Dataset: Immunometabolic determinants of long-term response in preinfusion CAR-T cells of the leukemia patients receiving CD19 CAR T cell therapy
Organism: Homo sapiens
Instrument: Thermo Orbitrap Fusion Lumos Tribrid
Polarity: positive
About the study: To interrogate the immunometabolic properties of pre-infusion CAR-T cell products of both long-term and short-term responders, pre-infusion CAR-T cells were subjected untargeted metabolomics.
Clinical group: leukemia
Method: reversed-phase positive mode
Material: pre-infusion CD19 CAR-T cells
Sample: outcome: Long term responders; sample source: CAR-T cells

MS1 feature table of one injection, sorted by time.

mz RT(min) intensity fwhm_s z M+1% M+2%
775.5456 11.91 1.7e5 4 - - -
920.8252 11.91 1.7e5 17 - - -
770.6029 11.91 1.6e5 9 - - -
790.5369 11.92 1.2e6 7 1 45 -
811.6692 11.92 9.5e5 11 - - -
785.6536 11.92 8.2e5 9 1 31 -
766.5379 11.92 7.4e5 8 1 53 -
787.6684 11.92 6.9e5 10 - - -
801.6849 11.92 6.4e5 9 1 26 -
748.5278 11.92 5.9e5 8 1 64 -
813.6190 11.92 5.9e5 12 - - -
794.5679 11.92 4.4e5 10 1 70 -
812.5187 11.92 4.1e5 7 1 48 -
722.5557 11.92 3.1e5 7 - - -
772.6220 11.92 2.9e5 11 1 58 -
729.5911 11.92 2.8e5 11 - - -
724.5288 11.92 2.5e5 9 - - -
625.5191 11.92 2.4e5 10 - - -
651.5349 11.92 2.3e5 7 - - -
486.4523 11.92 2.3e5 4 - - -
778.6198 11.92 2.0e5 5 - - -
730.5387 11.93 5.7e5 11 1 41 -
750.5432 11.93 5.6e5 10 1 38 -
772.5849 11.93 4.7e5 12 - - -
740.5232 11.93 3.1e5 10 1 50 -
833.6510 11.93 2.4e5 9 - - -
809.6505 11.93 2.4e5 7 - - -
814.5344 11.93 2.1e5 6 - - -
502.2930 11.93 1.6e5 6 - - -
243.9418 11.94 8.7e5 7 - - -
538.1641 11.94 3.3e5 20 1 39 -
902.6752 11.95 1.2e6 5 - - -
911.5596 11.95 1.1e6 5 1 45 29
885.5465 11.95 8.8e5 7 1 51 -
837.6814 11.95 7.8e5 7 1 44 13
644.6813 11.95 6.8e5 6 - - -
537.1665 11.95 5.7e5 15 - - -
835.6664 11.95 4.5e5 8 1 65 -
611.6251 11.95 4.0e5 7 - - -
880.5900 11.95 3.9e5 7 1 55 -
732.5854 11.95 3.7e5 7 - - -
925.7430 11.95 3.6e5 7 - - -
935.5591 11.95 3.0e5 7 - - -
311.9293 11.95 2.9e5 5 - - -
764.5220 11.95 2.9e5 8 - - -
880.6954 11.95 2.7e5 7 - - -
753.5889 11.95 2.4e5 6 - - -
771.5126 11.95 1.9e5 6 - - -
879.6994 11.95 1.7e5 12 - - -
643.6775 11.95 1.7e5 7 - - -
754.5703 11.95 1.6e5 5 - - -
152.1521 11.95 1.6e5 14 - - -
216.9227 11.96 9.3e5 5 - - -
904.5909 11.96 8.7e5 7 1 50 -
887.5626 11.96 8.1e5 7 1 54 -
931.5280 11.96 7.7e5 6 1 56 -
930.6973 11.96 7.2e5 5 - - -
933.5421 11.96 6.0e5 5 1 42 -
631.5650 11.96 5.0e5 7 1 56 -
859.5306 11.96 4.2e5 6 1 54 -
856.5836 11.96 4.0e5 9 - - -
218.9197 11.96 3.6e5 5 - - -
768.5897 11.96 3.6e5 9 - - -
379.9166 11.96 3.2e5 5 - - -
901.6727 11.96 3.1e5 7 - - -
729.6473 11.96 3.0e5 8 - - -
932.7134 11.96 2.7e5 4 - - -
854.5707 11.96 2.7e5 8 1 45 -
734.6006 11.96 2.5e5 8 - - -
881.5114 11.96 2.4e5 5 - - -
807.6373 11.96 1.8e5 7 - - -
642.6660 11.97 1.5e6 7 - - -
242.9255 11.97 1.4e6 4 - - -
130.1589 11.97 1.4e6 5 - - -
294.9391 11.97 1.3e6 4 - - -
629.5496 11.97 1.3e6 7 1 48 -
605.5499 11.97 1.1e6 8 1 43 -
178.1227 11.97 9.6e5 3 - - -
178.2856 11.97 8.9e5 5 - - -
115.1229 11.97 8.2e5 9 - - -
118.1226 11.97 7.8e5 5 - - -
613.6399 11.97 7.5e5 8 - - -
194.1176 11.97 6.9e5 3 - - -
906.6043 11.97 5.0e5 7 1 58 26
924.6568 11.97 4.7e5 5 - - -
907.5280 11.97 4.3e5 5 1 70 -
727.6316 11.97 4.1e5 8 - - -
447.9043 11.97 3.8e5 4 - - -
952.6792 11.97 3.4e5 7 - - -
352.8977 11.97 3.3e5 5 - - -
653.5505 11.97 3.1e5 7 - - -
218.2114 11.97 3.1e5 4 - - -
818.6395 11.97 2.9e5 4 1 63 -
310.9130 11.97 2.9e5 4 - - -
999.5152 11.97 2.8e5 4 - - -
770.5096 11.97 2.8e5 7 3 175 -
992.6445 11.97 2.4e5 2 - - -
918.5421 11.97 2.4e5 4 - - -
924.7421 11.97 1.9e5 7 - - -
515.8915 11.97 1.9e5 3 - - -
801.7239 11.97 1.8e5 13 - - -
311.9683 11.97 1.8e5 4 - - -
757.6701 11.97 1.7e5 6 - - -
640.6530 11.97 1.7e5 8 - - -
828.5516 11.98 1.3e6 8 1 57 -
566.8888 11.98 1.2e6 4 - - -
612.6285 11.98 1.1e6 8 - - -
186.2217 11.98 7.9e5 3 - - -
446.8879 11.98 7.6e5 4 - - -
897.7248 11.98 7.4e5 5 1 44 27
895.7148 11.98 6.9e5 5 1 71 -
850.5543 11.98 6.8e5 5 1 48 29
420.8853 11.98 6.2e5 3 - - -
634.8763 11.98 6.2e5 4 - - -
378.9004 11.98 5.4e5 4 - - -
114.0912 11.98 4.9e5 4 - - -
514.8754 11.98 4.4e5 3 - - -
488.8735 11.98 4.4e5 4 - - -
641.6624 11.98 4.2e5 7 - - -
796.5821 11.98 4.1e5 8 1 49 -
725.5578 11.98 3.6e5 8 1 31 -
214.2529 11.98 3.5e5 2 - - -
142.1590 11.98 3.3e5 4 - - -
138.0912 11.98 3.1e5 87 - - -
844.5263 11.98 3.1e5 4 1 60 -
772.5242 11.98 3.0e5 8 - - -
624.8489 11.98 3.0e5 4 - - -
824.6463 11.98 2.7e5 7 - - -
822.6327 11.98 2.6e5 8 - - -
582.8630 11.98 2.5e5 2 - - -
863.5643 11.98 2.5e5 7 1 58 -
794.6073 11.98 2.4e5 11 - - -
896.5387 11.98 2.4e5 5 1 56 -
908.7155 11.98 2.1e5 4 - - -
830.6830 11.98 2.1e5 9 - - -
882.6012 11.98 2.0e5 6 - - -
923.7403 11.98 2.0e5 4 - - -
136.1120 11.98 2.0e5 4 - - -
824.5429 11.98 2.0e5 5 - - -
1067.5016 11.98 2.0e5 2 - - -
876.5696 11.98 1.8e5 5 1 55 88
655.5650 11.98 1.8e5 5 - - -
921.7302 11.98 1.7e5 4 - - -
780.5525 11.99 1.4e6 9 1 52 -
812.6149 11.99 1.3e6 12 - - -
754.5363 11.99 1.2e6 8 1 57 -
811.6034 11.99 1.1e6 10 - - -
608.8774 11.99 1.0e6 3 - - -
798.5410 11.99 9.5e5 5 1 51 22
832.5835 11.99 8.7e5 9 1 49 -
540.8898 11.99 8.6e5 3 - - -
702.8639 11.99 8.0e5 3 - - -
472.9022 11.99 6.6e5 3 - - -
802.7267 11.99 6.4e5 11 - - -
802.6623 11.99 5.6e5 9 - - -
720.5540 11.99 5.6e5 10 - - -
834.5979 11.99 5.2e5 10 - - -
838.8381 11.99 5.1e5 3 - - -
812.6717 11.99 4.8e5 12 - - -
820.5251 11.99 4.5e5 4 1 41 36
556.8613 11.99 4.4e5 4 - - -
778.5359 11.99 4.1e5 8 1 57 -
744.8516 11.99 3.1e5 2 - - -
728.5209 11.99 3.0e5 8 - - -
852.7299 11.99 2.9e5 8 - - -
869.6994 11.99 2.9e5 4 1 59 -
788.6719 11.99 2.5e5 9 - - -
773.5887 11.99 2.4e5 10 - - -
769.5931 11.99 2.3e5 7 - - -
872.5388 11.99 2.2e5 5 1 68 -
871.7141 11.99 2.1e5 4 - - -
800.7125 11.99 2.0e5 12 - - -
200.2373 11.99 1.9e5 2 - - -
816.6403 11.99 1.7e5 6 - - -
760.8233 11.99 1.6e5 2 - - -
703.5752 12.00 1.4e6 10 1 46 -
706.5385 12.00 1.2e6 11 1 47 -
731.6067 12.00 9.8e5 10 1 27 -
830.5668 12.00 7.9e5 9 1 56 -
747.6103 12.00 5.5e5 12 - - -
156.0421 12.00 5.5e5 3 - - -
829.7451 12.00 5.5e5 12 - - -
759.6377 12.00 5.2e5 10 - - -
814.6299 12.00 4.8e5 12 - - -
836.6153 12.00 4.0e5 11 - - -
522.3557 12.00 3.2e5 12 - - -
838.6305 12.00 3.1e5 11 - - -
152.0706 12.00 2.5e5 6 - - -
675.5437 12.00 2.3e5 11 - - -
496.3401 12.00 2.3e5 11 - - -
749.5881 12.00 1.9e5 10 - - -
184.0734 12.01 3.5e5 12 - - -
594.3769 12.01 1.7e5 4 - - -
111.0915 12.02 1.3e6 2 - - -
129.0658 12.02 2.2e5 32 - - -
110.0712 12.03 1.6e6 3 - - -
220.9346 12.03 5.0e5 3 - - -
288.9217 12.03 4.3e5 3 - - -
306.8944 12.03 2.6e5 3 - - -
152.0473 12.03 2.2e5 12 - - -
